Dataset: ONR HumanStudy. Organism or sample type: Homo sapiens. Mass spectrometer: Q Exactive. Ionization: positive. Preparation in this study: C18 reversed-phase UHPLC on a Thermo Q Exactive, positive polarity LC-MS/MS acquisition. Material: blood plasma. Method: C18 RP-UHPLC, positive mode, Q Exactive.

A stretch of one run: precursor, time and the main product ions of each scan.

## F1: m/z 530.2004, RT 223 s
Mz 56.9652 | height 2.78
Mz 136.9231 | height 2.84
Mz 154.9319 | height 10.47
Mz 172.9426 | height 41.94
Mz 177.9508 | height 1.70
Mz 190.9532 | height 34.35
Mz 195.9587 | height 31.03
Mz 208.9663 | height 1.58
Mz 213.9690 | height 24.29
Mz 218.9782 | height 1.78
Mz 253.1984 | height 1.47
Mz 327.1616 | height 6.62
Mz 328.1659 | height 2.09
Mz 345.1732 | height 7.26
Mz 346.1829 | height 1.75
Mz 363.1841 | height 6.52
Mz 364.1876 | height 1.93
Mz 407.1190 | height 12.71
Mz 408.1225 | height 2.62
Mz 425.1298 | height 33.47
Mz 426.1327 | height 8.14
Mz 427.1356 | height 1.73
Mz 443.1407 | height 100.00
Mz 444.1437 | height 24.48
Mz 445.1396 | height 6.16
Mz 448.1551 | height 1.76
Mz 461.1525 | height 2.91
Mz 466.1572 | height 4.96
Mz 467.1677 | height 1.58
Mz 484.1687 | height 3.14

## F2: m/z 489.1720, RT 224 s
Mz 56.9653 | height 2.63
Mz 65.9053 | height 1.97
Mz 81.0704 | height 3.38
Mz 110.0611 | height 2.19
Mz 154.9339 | height 8.76
Mz 172.9426 | height 28.81
Mz 190.9530 | height 30.20
Mz 193.8894 | height 2.50
Mz 195.9617 | height 14.88
Mz 197.9930 | height 3.02
Mz 202.1087 | height 4.45
Mz 209.1604 | height 2.20
Mz 213.9720 | height 11.21
Mz 228.0053 | height 2.47
Mz 229.0896 | height 11.32
Mz 312.2172 | height 2.13
Mz 327.1683 | height 13.71
Mz 328.1701 | height 3.21
Mz 345.1404 | height 2.47
Mz 345.1797 | height 13.84
Mz 363.1911 | height 13.72
Mz 371.2365 | height 2.64
Mz 407.1278 | height 10.91
Mz 408.1294 | height 2.98
Mz 425.1306 | height 35.55
Mz 426.1419 | height 10.98
Mz 443.1411 | height 100.00
Mz 444.1440 | height 26.54
Mz 445.1473 | height 2.72
Mz 448.1541 | height 3.59

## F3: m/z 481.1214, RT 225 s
Mz 53.9545 | height 3.37
Mz 81.0707 | height 6.66
Mz 104.1074 | height 4.52
Mz 121.1024 | height 35.52
Mz 123.1184 | height 4.25
Mz 125.8820 | height 4.60
Mz 142.9400 | height 5.31
Mz 157.1026 | height 4.97
Mz 164.9223 | height 24.52
Mz 184.0757 | height 8.86
Mz 199.1147 | height 25.34
Mz 200.1176 | height 9.12
Mz 255.1759 | height 6.45
Mz 270.1971 | height 100.00
Mz 271.2042 | height 27.54

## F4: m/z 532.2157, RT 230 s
Mz 56.9656 | height 7.68
Mz 81.0708 | height 1.70
Mz 89.0604 | height 14.42
Mz 91.9259 | height 1.79
Mz 133.0875 | height 3.37
Mz 135.0302 | height 1.79
Mz 136.9232 | height 7.77
Mz 154.9341 | height 30.32
Mz 172.9426 | height 100.00
Mz 177.9502 | height 3.16
Mz 190.9532 | height 92.92
Mz 195.9587 | height 97.61
Mz 196.9627 | height 2.09
Mz 197.9566 | height 2.89
Mz 208.9660 | height 3.81
Mz 213.9690 | height 79.10
Mz 214.9728 | height 1.82
Mz 215.9675 | height 2.14
Mz 231.9796 | height 2.10
Mz 257.2291 | height 2.49
Mz 258.2336 | height 8.56
Mz 285.9899 | height 1.82
Mz 312.7157 | height 2.20
Mz 347.1960 | height 7.48
Mz 365.2060 | height 10.03
Mz 375.0229 | height 2.15
Mz 409.1418 | height 5.59
Mz 427.1448 | height 31.42
Mz 428.1546 | height 3.99
Mz 445.1560 | height 75.44
Mz 446.1604 | height 20.61
Mz 447.1605 | height 1.86
Mz 450.1677 | height 2.56
Mz 468.1816 | height 8.14
Mz 486.1821 | height 21.64
Mz 487.1942 | height 3.81

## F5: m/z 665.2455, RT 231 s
Mz 84.0813 | height 4.96
Mz 101.0243 | height 8.53
Mz 160.0767 | height 4.66
Mz 162.0570 | height 13.82
Mz 172.0755 | height 20.74
Mz 184.0758 | height 3.96
Mz 187.0891 | height 16.76
Mz 188.0705 | height 82.76
Mz 189.0764 | height 10.35
Mz 189.1042 | height 7.63
Mz 205.0970 | height 28.39
Mz 215.0843 | height 9.66
Mz 229.1000 | height 12.95
Mz 232.0873 | height 14.61
Mz 233.0915 | height 47.44
Mz 243.1149 | height 3.73
Mz 255.1145 | height 3.86
Mz 269.0957 | height 15.87
Mz 287.1415 | height 4.98
Mz 291.1016 | height 12.66
Mz 297.0895 | height 8.60
Mz 315.1009 | height 100.00
Mz 315.1379 | height 89.60
Mz 316.1050 | height 19.19
Mz 316.1417 | height 16.28
Mz 333.1064 | height 31.93
Mz 334.1159 | height 4.21
Mz 341.1187 | height 7.66
Mz 425.1375 | height 7.91
Mz 443.1447 | height 25.68
Mz 444.1568 | height 8.51
Mz 511.1970 | height 26.25
Mz 512.2090 | height 11.60
Mz 528.2084 | height 4.83
Mz 529.2100 | height 17.09
Mz 530.2172 | height 3.87

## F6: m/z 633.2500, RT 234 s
Mz 68.9450 | height 1.11
Mz 70.0658 | height 2.31
Mz 84.0812 | height 2.22
Mz 86.0971 | height 1.39
Mz 89.0602 | height 1.96
Mz 120.0813 | height 3.06
Mz 129.1035 | height 2.95
Mz 140.1435 | height 1.45
Mz 148.0773 | height 1.78
Mz 152.0564 | height 1.42
Mz 162.0928 | height 1.55
Mz 172.0757 | height 1.42
Mz 190.0885 | height 2.56
Mz 193.8593 | height 1.48
Mz 207.1149 | height 1.73
Mz 240.1262 | height 1.44
Mz 253.1025 | height 1.35
Mz 255.1153 | height 1.70
Mz 271.1108 | height 2.68
Mz 271.1476 | height 1.72
Mz 299.1062 | height 7.63
Mz 299.1377 | height 100.00
Mz 300.1418 | height 23.19
Mz 317.1174 | height 2.60
Mz 327.1382 | height 5.29
Mz 369.1486 | height 1.50
Mz 411.1616 | height 5.20
Mz 427.1586 | height 7.82
Mz 428.1569 | height 1.99
Mz 429.1632 | height 14.98

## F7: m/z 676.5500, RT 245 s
Mz 52.9500 | height 1.37
Mz 56.9616 | height 1.57
Mz 72.0814 | height 2.01
Mz 80.9615 | height 1.67
Mz 84.0812 | height 3.54
Mz 86.0964 | height 14.45
Mz 108.8834 | height 1.85
Mz 108.9249 | height 2.19
Mz 120.0819 | height 2.87
Mz 125.0009 | height 3.88
Mz 184.0733 | height 100.00
Mz 185.0792 | height 12.29
Mz 209.1198 | height 2.36
Mz 246.7359 | height 1.73

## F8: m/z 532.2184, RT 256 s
Mz 59.0408 | height 4.74
Mz 89.0605 | height 5.37
Mz 109.1029 | height 5.03
Mz 133.0871 | height 5.25
Mz 154.9332 | height 18.97
Mz 172.9426 | height 89.16
Mz 184.0744 | height 20.46
Mz 190.9531 | height 100.00
Mz 195.9587 | height 95.07
Mz 198.1599 | height 5.99
Mz 213.9693 | height 69.38
Mz 347.1956 | height 11.90
Mz 357.2850 | height 23.82
Mz 365.2063 | height 5.73
Mz 427.1525 | height 24.07
Mz 435.9642 | height 6.92
Mz 445.1647 | height 36.55
Mz 446.1606 | height 16.89
Mz 486.1899 | height 9.77

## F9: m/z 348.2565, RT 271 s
Mz 76.0221 | height 1.12
Mz 77.0056 | height 31.15
Mz 94.0320 | height 33.86
Mz 308.0752 | height 3.29
Mz 308.0906 | height 4.74
Mz 308.1245 | height 100.00
Mz 309.1279 | height 18.20
Mz 326.1411 | height 2.81

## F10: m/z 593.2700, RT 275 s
Mz 104.1074 | height 4.63
Mz 113.8405 | height 3.21
Mz 141.1200 | height 3.37
Mz 184.0760 | height 14.64
Mz 240.1046 | height 4.35
Mz 308.1246 | height 100.00
Mz 309.1336 | height 21.48
Mz 449.5285 | height 3.67

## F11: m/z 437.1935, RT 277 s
Mz 81.0705 | height 9.94
Mz 123.1184 | height 7.28
Mz 161.1334 | height 5.15
Mz 184.0747 | height 11.74
Mz 202.1090 | height 7.19
Mz 276.7468 | height 4.96
Mz 437.1935 | height 100.00

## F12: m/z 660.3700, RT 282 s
Mz 60.0448 | height 3.77
Mz 86.0970 | height 9.07
Mz 110.0600 | height 37.11
Mz 135.1180 | height 8.15
Mz 184.0732 | height 100.00
Mz 192.1054 | height 5.53
Mz 211.1498 | height 5.51
Mz 321.2619 | height 18.75
Mz 339.2684 | height 45.53
Mz 340.2765 | height 19.54
Mz 448.3203 | height 74.51
Mz 449.3334 | height 31.98
Mz 466.3412 | height 9.60
Mz 467.3441 | height 7.03

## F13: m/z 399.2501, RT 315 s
Mz 55.0546 | height 28.44
Mz 57.0703 | height 73.00
Mz 58.0737 | height 4.43
Mz 59.0495 | height 5.98
Mz 60.0811 | height 3.29
Mz 69.0706 | height 2.44
Mz 71.0857 | height 4.87
Mz 81.0705 | height 2.14
Mz 82.0659 | height 3.23
Mz 83.0855 | height 34.01
Mz 84.0896 | height 2.91
Mz 85.0284 | height 5.91
Mz 85.1019 | height 1.99
Mz 86.0964 | height 13.77
Mz 93.0704 | height 1.69
Mz 95.0856 | height 2.93
Mz 98.9840 | height 16.09
Mz 101.0605 | height 1.63
Mz 101.0960 | height 49.83
Mz 102.0993 | height 3.38
Mz 124.9998 | height 13.37
Mz 143.0103 | height 18.90
Mz 184.0503 | height 2.23
Mz 184.0733 | height 76.03
Mz 185.0766 | height 4.55
Mz 199.0730 | height 100.00
Mz 200.0765 | height 7.61
Mz 225.0918 | height 2.06
Mz 243.1021 | height 2.82
Mz 250.2560 | height 1.97
Mz 262.2521 | height 6.45
Mz 264.2679 | height 19.04
Mz 265.2708 | height 5.32
Mz 299.1606 | height 37.11
Mz 300.1649 | height 6.25
Mz 399.2501 | height 5.64

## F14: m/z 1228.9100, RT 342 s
Mz 86.0964 | height 63.77
Mz 89.0602 | height 4.96
Mz 146.9818 | height 100.00
Mz 184.0732 | height 67.33
Mz 217.1212 | height 4.14
Mz 224.0483 | height 5.03
Mz 232.0229 | height 4.42
Mz 310.9646 | height 4.72
Mz 530.4964 | height 5.88
Mz 575.1949 | height 5.06
Mz 621.4952 | height 7.79
Mz 661.4045 | height 5.85
Mz 808.7532 | height 5.27
Mz 975.5807 | height 5.05

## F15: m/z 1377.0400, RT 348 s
Mz 60.0812 | height 1.04
Mz 81.0704 | height 1.49
Mz 86.0963 | height 17.02
Mz 125.0001 | height 3.11
Mz 146.9816 | height 22.08
Mz 184.0733 | height 100.00
Mz 185.0769 | height 4.53
Mz 782.5756 | height 1.42

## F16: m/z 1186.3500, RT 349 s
Mz 60.0813 | height 1.67
Mz 67.0548 | height 1.23
Mz 86.0963 | height 23.97
Mz 95.0861 | height 1.19
Mz 125.0013 | height 3.81
Mz 146.9816 | height 21.55
Mz 184.0504 | height 3.09
Mz 184.0732 | height 100.00
Mz 185.0770 | height 5.95
Mz 198.0918 | height 1.23

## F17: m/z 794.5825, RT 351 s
Mz 57.0702 | height 1.47
Mz 60.0810 | height 2.16
Mz 67.0544 | height 1.39
Mz 69.0701 | height 1.08
Mz 71.0856 | height 1.18
Mz 81.0698 | height 2.20
Mz 83.0855 | height 1.12
Mz 85.1011 | height 1.08
Mz 86.0963 | height 19.85
Mz 87.0997 | height 1.10
Mz 95.0854 | height 2.04
Mz 104.1069 | height 1.20
Mz 124.9997 | height 4.72
Mz 146.9816 | height 22.02
Mz 184.0732 | height 100.00
Mz 185.0768 | height 5.35
Mz 611.4984 | height 2.68
Mz 612.5035 | height 1.19
Mz 735.4919 | height 1.07

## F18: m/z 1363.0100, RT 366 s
Mz 67.0548 | height 2.89
Mz 71.0860 | height 2.17
Mz 81.0703 | height 4.65
Mz 86.0964 | height 61.67
Mz 91.0550 | height 2.79
Mz 95.0862 | height 3.11
Mz 105.0708 | height 2.59
Mz 119.0865 | height 2.48
Mz 137.9493 | height 2.41
Mz 144.0125 | height 2.43
Mz 146.9818 | height 100.00
Mz 184.0734 | height 39.21
Mz 214.7520 | height 2.51
Mz 311.7399 | height 2.60
Mz 313.2763 | height 4.20
Mz 621.4857 | height 24.80
Mz 622.1548 | height 2.75
Mz 622.4993 | height 10.77
Mz 745.4962 | height 14.67
Mz 804.5641 | height 13.82
Mz 805.5679 | height 3.11
Mz 1101.2010 | height 2.70

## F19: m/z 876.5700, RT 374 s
Mz 61.9979 | height 2.30
Mz 71.0733 | height 2.53
Mz 71.0862 | height 3.23
Mz 86.0963 | height 36.82
Mz 95.0860 | height 3.18
Mz 98.9276 | height 2.43
Mz 146.9818 | height 55.47
Mz 184.0733 | height 100.00
Mz 185.0781 | height 3.68
Mz 295.3308 | height 3.30
Mz 385.7627 | height 2.71
Mz 625.5289 | height 11.47
Mz 719.4180 | height 3.61
Mz 808.5851 | height 3.99

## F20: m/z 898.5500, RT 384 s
Mz 86.0964 | height 70.41
Mz 96.0538 | height 3.99
Mz 109.1030 | height 6.24
Mz 146.9816 | height 100.00
Mz 158.8565 | height 4.39
Mz 184.0764 | height 27.08
Mz 259.3088 | height 5.28
Mz 323.2019 | height 5.60
Mz 406.0350 | height 4.62
Mz 526.3661 | height 6.08
Mz 647.5140 | height 8.32
Mz 648.5302 | height 5.08
Mz 878.7650 | height 6.42

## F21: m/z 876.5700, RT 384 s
Mz 57.0707 | height 2.86
Mz 69.0701 | height 2.83
Mz 86.0963 | height 38.87
Mz 95.0864 | height 4.97
Mz 146.9817 | height 69.58
Mz 184.0733 | height 100.00
Mz 185.0788 | height 4.65
Mz 436.0544 | height 3.32
Mz 625.5163 | height 3.76
Mz 673.0629 | height 3.42
Mz 681.6125 | height 3.84
Mz 808.5933 | height 4.29

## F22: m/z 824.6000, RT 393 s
Mz 60.0815 | height 1.71
Mz 86.0964 | height 22.60
Mz 125.0010 | height 3.25
Mz 143.1185 | height 1.08
Mz 146.9837 | height 13.23
Mz 162.9569 | height 2.35
Mz 184.0734 | height 100.00
Mz 185.0647 | height 1.19
Mz 185.0793 | height 7.07
Mz 186.0795 | height 1.85
Mz 198.0911 | height 1.50
Mz 376.7972 | height 1.03
Mz 474.5452 | height 1.26
Mz 598.4336 | height 1.18
Mz 780.9014 | height 1.15

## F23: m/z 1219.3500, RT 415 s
Mz 57.0706 | height 4.92
Mz 86.0964 | height 68.99
Mz 95.0857 | height 4.12
Mz 95.9157 | height 4.58
Mz 106.9592 | height 4.40
Mz 146.9818 | height 100.00
Mz 149.8172 | height 4.14
Mz 184.0752 | height 20.69
Mz 215.2330 | height 3.88
Mz 286.9818 | height 4.48
Mz 430.2395 | height 4.59
Mz 564.3235 | height 6.08
Mz 701.7207 | height 5.76
Mz 1130.9869 | height 5.30

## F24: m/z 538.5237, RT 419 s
Mz 56.0502 | height 1.27
Mz 57.0705 | height 2.01
Mz 67.0548 | height 1.16
Mz 73.0289 | height 2.01
Mz 82.0658 | height 2.07
Mz 95.0860 | height 1.49
Mz 132.9944 | height 1.28
Mz 236.2366 | height 10.53
Mz 237.2414 | height 1.62
Mz 252.2719 | height 7.76
Mz 256.2661 | height 1.60
Mz 264.2422 | height 4.24
Mz 264.2679 | height 100.00
Mz 265.2710 | height 19.46
Mz 282.2791 | height 10.19
Mz 283.2829 | height 2.08
Mz 502.5061 | height 1.73
Mz 521.5227 | height 1.80

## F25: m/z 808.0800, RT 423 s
Mz 60.0811 | height 2.70
Mz 67.0544 | height 1.51
Mz 71.0730 | height 1.25
Mz 71.0857 | height 1.06
Mz 81.0698 | height 1.98
Mz 86.0963 | height 22.41
Mz 87.0996 | height 1.59
Mz 95.0854 | height 1.97
Mz 109.1011 | height 1.18
Mz 124.9997 | height 5.69
Mz 146.9816 | height 23.32
Mz 184.0732 | height 100.00
Mz 185.0767 | height 8.39
Mz 625.5140 | height 2.80
Mz 626.5182 | height 1.13
Mz 749.5063 | height 1.11

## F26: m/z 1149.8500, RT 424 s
Mz 81.0703 | height 1.04
Mz 86.0964 | height 21.50
Mz 95.0861 | height 1.30
Mz 125.0012 | height 2.63
Mz 146.9816 | height 23.44
Mz 184.0499 | height 3.74
Mz 184.0732 | height 100.00
Mz 185.0768 | height 5.73
Mz 597.4909 | height 1.16

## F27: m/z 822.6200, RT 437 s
Mz 60.0815 | height 2.60
Mz 86.0964 | height 19.27
Mz 87.1002 | height 1.05
Mz 104.1073 | height 1.21
Mz 124.9998 | height 4.81
Mz 146.9817 | height 11.29
Mz 184.0503 | height 3.05
Mz 184.0732 | height 100.00
Mz 185.0764 | height 6.16

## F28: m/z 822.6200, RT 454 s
Mz 60.0815 | height 1.39
Mz 86.0963 | height 18.93
Mz 124.9997 | height 4.67
Mz 146.9819 | height 10.19
Mz 162.9578 | height 2.55
Mz 184.0504 | height 3.31
Mz 184.0734 | height 100.00
Mz 185.0768 | height 6.35

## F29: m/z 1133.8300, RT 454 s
Mz 81.0704 | height 3.30
Mz 86.0964 | height 37.40
Mz 125.0017 | height 4.72
Mz 146.9819 | height 46.44
Mz 184.0735 | height 100.00
Mz 185.0792 | height 5.76
Mz 201.9571 | height 3.52
Mz 239.8242 | height 4.03
Mz 510.9119 | height 3.35
Mz 542.5020 | height 6.05
Mz 791.0772 | height 3.61

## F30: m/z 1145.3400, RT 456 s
Mz 57.0704 | height 2.18
Mz 86.0964 | height 40.16
Mz 88.8777 | height 2.92
Mz 95.0858 | height 3.83
Mz 146.9816 | height 47.66
Mz 184.0733 | height 100.00
Mz 198.0915 | height 3.30
Mz 393.7955 | height 3.34
Mz 726.5651 | height 4.75

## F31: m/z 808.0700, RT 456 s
Mz 60.0811 | height 3.26
Mz 81.0699 | height 1.13
Mz 86.0964 | height 19.62
Mz 87.0996 | height 1.79
Mz 95.0854 | height 1.29
Mz 124.9998 | height 6.40
Mz 146.9817 | height 12.24
Mz 184.0733 | height 100.00
Mz 185.0768 | height 12.23
Mz 186.0777 | height 2.26
Mz 625.5151 | height 1.34
